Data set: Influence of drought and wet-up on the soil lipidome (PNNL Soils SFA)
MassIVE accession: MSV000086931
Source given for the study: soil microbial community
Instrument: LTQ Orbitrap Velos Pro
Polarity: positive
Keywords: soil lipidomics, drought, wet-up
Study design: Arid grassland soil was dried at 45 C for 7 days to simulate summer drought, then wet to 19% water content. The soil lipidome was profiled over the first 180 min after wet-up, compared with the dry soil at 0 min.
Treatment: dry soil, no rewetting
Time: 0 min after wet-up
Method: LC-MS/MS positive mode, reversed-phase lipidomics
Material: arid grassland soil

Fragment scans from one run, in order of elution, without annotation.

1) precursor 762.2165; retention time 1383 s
dominant at m/z 149.0444 / 184.0728 / 221.0836 / 281.0500 / 282.0504 / 283.0473 / 343.0145.
intermediate at m/z 147.0652 / 151.0410 / 207.0322 / 222.0839 / 223.0800 / 225.0427 / 284.0475 / 285.0453 / 299.0606 / 300.0613 / 301.0582 / 341.0167 / 342.0176 / 344.0144 / 345.0124 / 356.0701 / 357.0669 / 361.0241 / 417.0328 / 418.0331 / 419.0311.

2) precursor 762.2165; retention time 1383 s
dominant at m/z 184.1105 / 281.0316 / 282.0420 / 283.0370 / 284.0163 / 431.1312 / 432.1448 / 433.1180 / 504.2415 / 505.1529 / 506.1513 / 507.1393.
intermediate at m/z 285.0998 / 298.9401 / 300.9990 / 341.1309 / 342.0045 / 343.0352 / 344.0068 / 345.0576 / 356.1799 / 357.1014 / 358.0348 / 429.1354 / 430.2185 / 503.1389 / 743.7400 / 744.5779.

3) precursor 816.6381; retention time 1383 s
dominant at m/z 183.9915 / 798.7944.
intermediate at m/z 185.0171 / 185.9741 / 398.3063 / 415.3635 / 416.3101 / 539.2894.
minor at m/z 397.2825 / 538.5085 / 780.7786 / 798.1130 / 799.6752.

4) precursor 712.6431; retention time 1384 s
dominant at m/z 488.4783.
intermediate at m/z 489.4520 / 693.6983 / 694.7106.

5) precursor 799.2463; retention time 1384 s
dominant at m/z 184.0728.
intermediate at m/z 185.0768 / 621.1832 / 654.5501 / 674.7117 / 675.4831 / 755.3856 / 769.7222.
minor at m/z 97.9840 / 145.9934 / 286.1955 / 324.0472 / 341.0120 / 347.8517 / 542.4987 / 543.9236 / 626.1185 / 638.6259 / 761.2000.

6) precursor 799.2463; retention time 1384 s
dominant at m/z 184.0210 / 780.8182 / 781.6995.
intermediate at m/z 502.6995 / 637.8871 / 658.8867 / 675.5546 / 757.8868 / 762.6744 / 763.7592 / 771.8537.
minor at m/z 323.2665 / 409.2710 / 431.3718 / 452.3853 / 480.7659 / 503.7287 / 530.4390 / 657.6655 / 671.7661 / 738.8561 / 739.8136 / 741.8483 / 767.0994 / 767.9212 / 770.7250 / 775.2454 / 782.6305.

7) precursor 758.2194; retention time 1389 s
dominant at m/z 147.0652 / 149.0445 / 221.0839 / 281.0503 / 299.0609 / 341.0168 / 355.0691 / 359.0275 / 415.0356.
intermediate at m/z 207.0318 / 225.0425 / 239.0942 / 266.9984 / 285.0087 / 326.9650 / 344.9755 / 429.0874 / 475.0026.
minor at m/z 223.0630 / 295.1014 / 400.9836 / 503.1063 / 518.4315.

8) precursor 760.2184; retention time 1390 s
dominant at m/z 147.0652 / 149.0443 / 184.0729 / 221.0836 / 281.0501 / 282.0508 / 283.0474 / 299.0609 / 341.0164 / 342.0167 / 343.0145 / 355.0690 / 357.0667 / 359.0270 / 415.0343 / 417.0340.
intermediate at m/z 207.0316 / 222.0840 / 223.0794 / 225.0429 / 300.0599 / 301.0584 / 326.9635 / 356.0690 / 360.0280 / 361.0268 / 416.0358 / 431.0858.

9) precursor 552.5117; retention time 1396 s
dominant at m/z 231.2338 / 493.5594 / 517.5555 / 534.5723 / 535.5527.
intermediate at m/z 123.1586 / 135.0979 / 137.1020 / 149.1437 / 163.1631 / 177.1052 / 189.1734 / 203.1634 / 205.2136 / 217.1854 / 229.2739 / 259.2032 / 271.2852 / 282.2998 / 284.2709 / 285.3258 / 299.2756 / 327.3859 / 385.3903 / 409.4774 / 453.5108 / 496.2975 / 533.5864.

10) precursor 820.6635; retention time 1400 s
dominant at m/z 640.6290 / 658.6297.
intermediate at m/z 478.4584 / 642.6713 / 802.7518.
minor at m/z 259.2122 / 276.2388 / 382.3935 / 628.6839 / 641.3132.

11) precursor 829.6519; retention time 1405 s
dominant at m/z 184.0729 / 535.2688.
intermediate at m/z 185.0763 / 411.3611 / 429.3722 / 517.2592 / 534.2617 / 551.2660.
minor at m/z 550.2596 / 801.5604.

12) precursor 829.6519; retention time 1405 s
dominant at m/z 411.3504 / 429.3332 / 811.7483.
intermediate at m/z 184.0151 / 535.3121 / 551.2828.
minor at m/z 517.3710 / 534.3273 / 536.4088 / 547.5368 / 667.7209 / 793.8439 / 812.6883.

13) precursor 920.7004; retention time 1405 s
dominant at m/z 902.6909 / 920.6964.
intermediate at m/z 184.0729 / 636.2906 / 884.6874.
minor at m/z 123.1169 / 130.8776 / 139.8491 / 214.7616 / 340.8540 / 519.2213 / 521.2397 / 602.9205 / 607.2924 / 635.2877 / 637.2291 / 638.7881 / 640.5762 / 652.2819 / 690.5494 / 719.8583 / 728.6675 / 895.3505.

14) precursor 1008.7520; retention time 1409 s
dominant at m/z 990.8516.
intermediate at m/z 538.6497 / 676.6201 / 739.7537 / 855.1911 / 864.6171 / 865.6307 / 948.8818 / 972.9629 / 977.0315 / 989.6126 / 991.8304 / 993.0027.
minor at m/z 309.1102 / 311.3806 / 338.1619 / 563.6068 / 688.1102 / 696.5989 / 739.0255 / 742.5320 / 808.8785 / 846.7410 / 900.6893 / 921.6068 / 939.2778 / 951.0373 / 973.7763.

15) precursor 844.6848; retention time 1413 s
dominant at m/z 184.0728 / 523.2679 / 539.2636 / 567.2591.
intermediate at m/z 185.0765 / 186.0773 / 537.2510 / 549.2485 / 566.2503 / 664.6196 / 827.5474.
minor at m/z 183.1651 / 211.8429 / 262.2523 / 274.2877 / 280.2603 / 357.0338 / 467.9985 / 495.2792 / 521.2576 / 522.2642 / 538.2618 / 639.5703 / 668.2450 / 799.5507 / 817.5620 / 826.6641 / 826.7412.

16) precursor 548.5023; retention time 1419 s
dominant at m/z 475.3202.
intermediate at m/z 419.3119 / 530.6742 / 531.4870.
minor at m/z 296.2664 / 473.7665 / 529.6953.

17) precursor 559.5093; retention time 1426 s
dominant at m/z 331.2416.
intermediate at m/z 349.2691 / 541.5271.

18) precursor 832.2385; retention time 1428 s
dominant at m/z 149.0445 / 221.0838 / 281.0502 / 299.0609 / 341.0168 / 355.0690 / 415.0355.
intermediate at m/z 147.0652 / 184.0729 / 207.0317 / 225.0424 / 239.0940 / 266.9983 / 285.0087 / 326.9646 / 344.9752 / 359.0274 / 400.9836.
minor at m/z 295.1024 / 418.9948 / 429.0876.

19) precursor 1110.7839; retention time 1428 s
dominant at m/z 1093.0161.
intermediate at m/z 704.8130 / 722.4637 / 814.4086 / 828.4591 / 860.8578 / 1012.0134 / 1053.0657 / 1069.1702 / 1075.0054 / 1092.2594 / 1093.9404.
minor at m/z 255.2191 / 377.4185 / 437.3013 / 454.4772 / 582.5613 / 664.4482 / 688.8208 / 701.6996 / 723.6135 / 726.8437 / 732.4924 / 770.6890 / 834.4265 / 838.8771 / 1021.8094 / 1057.3313.

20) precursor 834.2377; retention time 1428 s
dominant at m/z 147.0654 / 149.0445 / 221.0839 / 281.0504 / 282.0506 / 283.0475 / 299.0609 / 341.0166 / 355.0691 / 356.0695 / 357.0669 / 417.0345.
intermediate at m/z 207.0317 / 222.0842 / 223.0802 / 225.0424 / 239.0942 / 266.9982 / 285.0089 / 301.0585 / 326.9654 / 342.0174 / 343.0147 / 359.0274 / 400.9829 / 402.9830 / 415.0352 / 416.0358.

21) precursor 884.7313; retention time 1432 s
dominant at m/z 259.1877 / 591.4882 / 607.3179 / 849.7545 / 866.8049 / 867.7275.
intermediate at m/z 333.2395 / 517.5281 / 848.8281 / 866.1720.
minor at m/z 185.0437 / 241.1161 / 315.2471 / 331.3888 / 415.4115 / 427.4144 / 499.5261 / 553.4131 / 606.2181 / 609.6239 / 717.7217 / 743.5898 / 826.8153 / 840.7592 / 853.0564 / 856.8767 / 868.3390.

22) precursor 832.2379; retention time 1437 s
dominant at m/z 149.0445 / 184.0728 / 221.0838 / 281.0501 / 341.0172 / 355.0690.
intermediate at m/z 147.0653 / 185.0759 / 207.0314 / 225.0425 / 239.0940 / 266.9982 / 285.0084 / 299.0610 / 326.9649 / 344.9766 / 359.0278 / 400.9836 / 415.0359.
minor at m/z 95.0849 / 121.1009 / 124.9993 / 418.9955 / 429.0881 / 552.2765 / 813.7849 / 814.7682.

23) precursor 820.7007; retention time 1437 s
dominant at m/z 510.4901 / 528.5178 / 802.8084.
intermediate at m/z 556.5330.
minor at m/z 236.1810 / 500.4936 / 529.5214 / 538.5305 / 784.8116 / 803.7241.

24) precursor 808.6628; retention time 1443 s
dominant at m/z 628.6972 / 646.6887.
intermediate at m/z 262.2505 / 616.6936 / 630.6965 / 790.8196.
minor at m/z 384.4299 / 629.4503.

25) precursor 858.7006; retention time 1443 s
dominant at m/z 696.7448 / 840.8339.
intermediate at m/z 580.3322 / 800.7083 / 822.7716 / 841.8910.
minor at m/z 184.0923 / 561.5511 / 563.5984 / 571.5975 / 581.3140 / 591.5646 / 593.6003 / 678.7519 / 697.4628 / 741.7610 / 812.8773 / 823.7792 / 826.8524.

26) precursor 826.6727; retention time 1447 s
dominant at m/z 808.7561.
intermediate at m/z 184.0364 / 572.5833 / 790.8616 / 809.6351.
minor at m/z 532.5577 / 537.5320 / 548.3755 / 549.3337 / 571.5459 / 582.6094 / 664.6400 / 682.7575 / 763.7032 / 766.6496 / 768.6943 / 780.6628 / 782.0941 / 791.6779 / 794.7598 / 798.7147.

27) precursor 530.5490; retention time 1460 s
dominant at m/z 512.5213 / 513.5867 / 530.5436.
intermediate at m/z 259.2180 / 474.5340 / 485.3442 / 511.3497.
minor at m/z 208.0974 / 260.1964 / 276.1765 / 368.4303 / 418.3086 / 457.5587 / 488.6721 / 494.3951 / 521.0820.

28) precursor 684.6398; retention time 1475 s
dominant at m/z 263.2552 / 280.2628 / 281.2661 / 282.2790 / 296.2939 / 648.6230 / 666.6335.
intermediate at m/z 262.2523 / 264.2468 / 264.2697 / 265.2539 / 278.2838 / 298.2732 / 299.2765 / 300.2893 / 310.3098 / 314.3048 / 630.6128.
minor at m/z 95.0849 / 245.2258 / 246.2292 / 252.2692 / 292.2987 / 316.2826 / 328.3198 / 384.3828 / 386.3894 / 665.6259.

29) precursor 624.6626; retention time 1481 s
dominant at m/z 267.2452 / 268.2391 / 300.3065 / 323.3428 / 324.3352 / 356.4095 / 606.7283.
intermediate at m/z 296.2873 / 325.3532 / 588.6956 / 605.9739.
minor at m/z 269.2679 / 301.3291 / 352.3866 / 357.4165 / 607.7135.

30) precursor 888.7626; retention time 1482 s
dominant at m/z 609.3491 / 610.3175 / 853.7749 / 870.7892 / 871.7318.
intermediate at m/z 591.5015 / 594.5872 / 595.4863 / 608.3129 / 611.3095 / 830.8720 / 852.8624.
minor at m/z 564.4809 / 571.5112 / 575.5685 / 592.4471 / 593.4277 / 596.5114 / 597.6737 / 829.9145 / 842.7471 / 843.7856 / 844.8763 / 856.7676 / 860.7874.
